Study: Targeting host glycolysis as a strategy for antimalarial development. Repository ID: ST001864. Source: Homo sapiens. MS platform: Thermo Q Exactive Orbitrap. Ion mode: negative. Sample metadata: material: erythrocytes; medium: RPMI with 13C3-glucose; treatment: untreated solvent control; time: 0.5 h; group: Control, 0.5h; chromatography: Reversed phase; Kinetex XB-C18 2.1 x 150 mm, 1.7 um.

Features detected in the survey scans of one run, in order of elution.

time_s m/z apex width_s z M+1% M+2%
5 222.120 8.3e3 5 - - -
5 179.082 7.9e3 5 - - -
8 173.046 6.4e3 9 - - -
9 77.011 6.4e3 6 - - -
9 175.071 5.9e3 7 - - -
10 118.968 9.1e3 33 - - -
10 168.077 7.7e3 9 - - -
10 90.922 7.2e3 6 - - -
12 153.041 7.5e3 10 - - -
12 124.002 7.2e3 29 - - -
12 163.039 7.0e3 8 - - -
13 209.057 7.2e3 6 - - -
13 80.964 6.9e3 13 - - -
14 232.869 9.6e3 54 - - -
14 305.023 8.2e3 9 - - -
14 173.056 7.6e3 9 - - -
16 61.988 8.4e3 6 - - -
16 125.927 8.8e3 11 - - -
18 176.933 7.1e3 11 - - -
18 143.008 6.7e3 8 - - -
19 165.029 7.5e3 27 - - -
19 160.039 6.7e3 17 - - -
19 86.000 8.3e3 20 - - -
19 80.000 8.1e3 7 - - -
19 73.039 7.5e3 12 - - -
19 223.028 6.6e3 8 - - -
19 184.035 6.5e3 6 - - -
20 242.220 8.2e3 12 - - -
21 237.974 9.7e3 6 - - -
21 123.030 8.6e3 6 - - -
21 130.094 7.8e3 37 - - -
21 121.050 7.5e3 24 - - -
21 141.010 6.8e3 11 - - -
22 260.104 7.6e3 18 - - -
22 77.011 7.1e3 28 - - -
23 168.077 7.6e3 26 - - -
23 97.028 8.4e3 27 - - -
24 133.013 7.9e3 8 - - -
24 106.917 7.9e3 19 - - -
25 151.061 9.0e3 51 - - -
25 180.066 8.8e3 31 - - -
25 183.040 8.7e3 19 - - -
25 91.930 8.4e3 26 - - -
25 118.931 8.4e3 19 - - -
25 318.974 7.7e3 26 - - -
25 151.014 7.0e3 9 - - -
26 173.081 9.5e3 43 - - -
26 142.086 8.4e3 12 - - -
26 168.029 7.7e3 13 - - -
27 141.054 8.1e3 20 - - -
27 116.919 8.1e3 8 - - -
27 393.963 7.7e3 11 - - -
27 96.976 6.8e3 10 - - -
27 90.922 6.9e3 6 - - -
28 219.007 8.0e3 9 - - -
28 101.006 7.8e3 24 - - -
28 116.931 7.4e3 13 - - -
28 165.054 7.4e3 13 - - -
28 118.049 7.3e3 35 - - -
30 163.039 7.0e3 11 - - -
30 135.970 9.3e3 49 - - -
30 338.060 8.0e3 14 - - -
30 238.119 7.4e3 7 - - -
30 61.988 7.0e3 6 - - -
30 115.030 6.1e3 6 - - -
31 175.995 8.5e3 12 - - -
33 225.062 8.0e3 9 - - -
33 159.065 7.8e3 16 - - -
34 142.013 7.7e3 24 - - -
34 130.058 6.3e3 7 - - -
34 218.958 9.2e3 5 - - -
34 184.035 9.2e3 10 - - -
34 264.160 8.2e3 41 - - -
34 125.023 7.8e3 31 - - -
34 143.008 7.8e3 15 - - -
34 80.964 6.2e3 6 - - -
36 242.220 6.3e3 10 - - -
36 121.024 6.0e3 11 - - -
37 157.011 8.9e3 30 - - -
37 139.022 7.5e3 9 - - -
37 63.991 6.7e3 5 - - -
38 116.919 6.6e3 6 - - -
38 97.028 7.0e3 9 - - -
39 99.055 7.5e3 13 - - -
39 160.060 7.4e3 10 - - -
39 80.964 7.2e3 8 - - -
40 318.974 9.2e3 20 - - -
40 141.054 8.7e3 31 - - -
40 165.055 8.6e3 5 - - -
40 131.008 8.3e3 16 - - -
41 195.051 8.6e3 13 - - -
41 151.014 8.5e3 18 - - -
41 165.058 6.9e3 34 - - -
41 82.016 6.3e3 5 - - -
41 124.002 5.6e3 5 - - -
41 187.133 8.7e3 6 - - -
42 222.120 8.2e3 13 - - -
42 165.029 8.2e3 23 - - -
43 137.042 7.0e3 7 - - -
44 163.039 7.6e3 15 - - -
44 122.060 6.1e3 8 - - -
44 142.995 5.9e3 10 - - -
45 338.060 9.7e3 8 - - -
45 198.051 9.4e3 52 - - -
45 116.919 8.8e3 6 - - -
45 148.039 8.1e3 22 - - -
45 121.050 7.8e3 13 - - -
45 190.985 7.6e3 12 - - -
45 129.065 8.4e3 30 - - -
46 353.049 7.8e3 9 - - -
46 63.991 6.5e3 8 - - -
46 179.082 6.1e3 11 - - -
47 209.067 8.0e3 17 - - -
47 123.030 7.1e3 15 - - -
47 168.077 6.6e3 5 - - -
47 192.077 6.3e3 6 - - -
48 187.097 8.9e3 52 - - -
48 183.040 8.5e3 14 - - -
48 238.119 6.1e3 7 - - -
48 159.065 8.8e3 13 - - -
48 86.000 8.5e3 13 - - -
49 178.050 9.5e3 23 - - -
49 92.033 8.2e3 16 - - -
50 208.072 8.5e3 11 - - -
50 80.000 7.2e3 26 - - -
50 163.050 5.9e3 13 - - -
51 94.039 8.7e3 34 - - -
52 175.995 8.3e3 22 - - -
52 173.046 6.9e3 11 - - -
52 141.010 6.6e3 12 - - -
52 171.065 9.4e3 6 - - -
52 69.009 6.8e3 14 - - -
52 73.039 6.5e3 8 - - -
53 213.149 7.8e3 9 - - -
53 353.049 7.3e3 6 - - -
53 218.958 7.2e3 19 - - -
53 160.060 6.9e3 10 - - -
54 164.034 8.9e3 19 - - -
54 201.112 8.1e3 13 - - -
54 165.058 6.4e3 7 - - -
54 153.041 5.9e3 6 - - -
55 83.012 8.6e3 41 - - -
55 99.055 7.1e3 16 - - -
55 183.004 6.3e3 7 - - -
55 108.055 6.3e3 6 - - -
55 131.089 6.2e3 6 - - -
56 167.081 9.5e3 31 - - -
56 106.917 8.7e3 13 - - -
56 159.938 8.4e3 34 - - -
56 159.047 6.9e3 9 - - -
56 238.975 5.6e3 9 - - -
57 143.990 8.5e3 57 - - -
57 167.056 8.1e3 26 - - -
57 143.020 8.1e3 14 - - -
57 199.046 6.6e3 6 - - -
58 168.077 8.6e3 9 - - -
58 260.104 8.6e3 32 - - -
58 127.997 8.1e3 28 - - -
58 61.988 8.1e3 13 - - -
58 184.035 7.9e3 20 - - -
58 305.023 7.3e3 34 - - -
58 125.023 7.3e3 14 - - -
58 149.023 6.9e3 5 - - -
58 82.016 6.3e3 5 - - -
59 370.923 9.8e3 18 - - -
59 142.995 7.5e3 7 - - -
59 168.065 7.2e3 16 - - -
59 209.057 8.9e3 42 - - -
59 143.008 8.4e3 11 - - -
59 75.026 8.3e3 10 - - -
59 195.077 8.2e3 8 - - -
59 369.925 7.7e3 6 - - -
59 157.011 7.5e3 7 - - -
59 235.961 7.4e3 5 - - -
59 123.038 6.4e3 6 - - -
60 131.008 8.7e3 11 - - -
60 159.065 6.6e3 4 - - -
60 188.030 6.5e3 6 - - -
61 188.971 8.0e3 9 - - -
61 118.931 6.7e3 17 - - -
63 157.097 8.4e3 10 - - -
63 130.094 8.1e3 11 - - -
64 172.097 7.7e3 4 - - -
90 219.098 9.1e3 4 - - -
91 74.031 9.1e3 7 - - -
94 118.950 9.1e3 26 - - -
95 214.905 9.7e3 13 - - -
97 162.066 9.2e3 5 - - -
97 176.970 7.7e3 8 - - -
97 195.051 8.6e3 16 - - -
98 143.020 9.9e3 46 - - -
98 207.967 9.5e3 7 - - -
98 102.063 9.2e3 52 - - -
99 317.004 1.0e4 9 - - -
99 141.010 8.8e3 25 - - -
100 145.086 8.7e3 4 - - -
101 223.118 8.5e3 17 - - -
102 74.031 7.9e3 13 - - -
104 125.071 9.5e3 35 - - -
104 141.054 8.2e3 6 - - -
